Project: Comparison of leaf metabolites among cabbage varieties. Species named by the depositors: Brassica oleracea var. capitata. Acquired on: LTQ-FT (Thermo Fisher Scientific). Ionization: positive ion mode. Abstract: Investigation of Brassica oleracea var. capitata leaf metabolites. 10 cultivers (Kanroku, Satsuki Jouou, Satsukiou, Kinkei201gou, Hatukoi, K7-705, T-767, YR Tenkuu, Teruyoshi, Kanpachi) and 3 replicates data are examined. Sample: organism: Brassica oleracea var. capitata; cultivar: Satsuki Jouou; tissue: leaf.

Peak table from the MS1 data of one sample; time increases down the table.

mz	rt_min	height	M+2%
843.676	52.20	8.1e4	-
380.032	52.23	2.4e5	-
379.038	52.23	1.1e5	-
235.180	52.53	6.3e5	-
794.578	52.53	1.6e5	13
1141.660	52.53	5.5e4	-
724.372	52.58	7.3e4	-
607.292	52.61	1.2e6	7
377.041	52.61	1.3e5	-
607.268	52.63	1.1e5	-
799.534	52.66	5.3e4	-
235.180	52.71	6.4e5	-
377.041	52.76	1.5e5	-
379.038	52.76	1.1e5	-
1140.658	52.81	1.3e5	-
236.184	52.86	1.3e5	-
236.184	52.94	1.3e5	-
816.657	52.99	1.0e5	13
726.360	53.02	5.6e5	8
1123.680	53.07	9.9e5	-
1139.654	53.07	1.9e5	-
1124.611	53.07	7.3e4	-
1126.689	53.12	6.5e4	-
1123.607	53.15	1.1e5	-
1124.721	53.15	6.0e4	-
379.038	53.18	1.0e5	-
235.180	53.23	6.1e5	-
1125.686	53.26	2.4e5	-
235.180	53.52	6.1e5	-
495.114	53.52	6.0e4	-
724.492	53.55	8.3e4	-
377.041	53.60	1.3e5	-
236.184	53.74	1.3e5	-
378.035	53.93	6.7e5	-
235.180	53.96	6.1e5	-
380.032	54.16	2.0e5	-
766.547	54.28	2.1e5	13
1124.721	54.28	5.3e4	-
378.035	54.31	6.3e5	-
236.184	54.46	1.2e5	-
926.585	54.52	5.8e4	22
236.184	54.55	1.5e5	-
378.035	54.58	6.0e5	-
235.180	54.70	5.8e5	-
378.035	54.93	6.3e5	-
235.180	54.93	5.8e5	-
1123.714	54.93	7.6e4	-
844.688	54.93	5.7e4	-
380.027	55.05	5.8e4	-
609.280	55.07	3.0e6	6
376.038	55.07	1.9e6	87
810.416	55.07	1.1e6	-
235.180	55.07	9.2e5	-
540.612	55.07	7.0e5	-
380.032	55.07	5.0e5	10
1101.698	55.07	4.5e5	22
376.034	55.07	2.4e5	28
810.373	55.07	1.7e5	-
811.920	55.07	1.3e5	-
551.351	55.07	1.2e5	-
311.994	55.07	5.8e4	-
641.271	55.07	5.6e4	-
379.037	55.10	1.5e5	50
235.176	55.10	1.1e5	-
818.414	55.10	9.6e4	-
311.001	55.10	5.7e4	-
625.276	55.13	8.2e4	-
1360.761	55.13	5.3e4	-
810.398	55.15	1.6e5	-
309.004	55.15	8.5e4	-
609.238	55.15	6.8e4	-
811.376	55.15	6.3e4	-
308.003	55.18	7.3e4	-
236.184	55.21	1.5e5	-
609.291	55.28	1.3e5	-
308.000	55.49	8.9e5	14
235.180	55.49	3.5e5	-
810.900	55.49	1.8e5	-
810.875	55.49	1.6e5	-
307.998	55.49	1.6e5	-
311.001	55.49	1.2e5	-
265.954	55.49	7.9e4	-
235.183	55.49	6.1e4	-
311.995	55.52	2.2e5	-
818.915	55.52	7.7e4	-
309.004	55.59	7.0e4	-
267.951	55.67	9.1e4	-
235.180	55.78	2.3e5	-
309.003	55.81	8.9e4	-
311.995	55.86	1.9e5	-
308.004	55.86	7.9e4	-
236.184	55.86	6.4e4	-
235.180	56.07	3.2e5	-
376.038	56.07	1.4e5	-
311.001	56.07	1.3e5	-
235.179	56.15	7.9e4	-
311.995	56.23	2.3e5	-
378.035	56.23	1.3e5	-
309.004	56.23	1.2e5	109
540.612	56.23	1.1e5	-
308.004	56.23	9.7e4	6
810.436	56.23	8.5e4	-
235.180	56.25	3.1e5	-
311.001	56.44	9.3e4	-
378.037	56.47	6.4e4	-
235.180	56.52	2.7e5	-
311.995	56.55	1.8e5	-
540.612	56.81	1.1e5	-
308.004	56.92	7.1e4	-
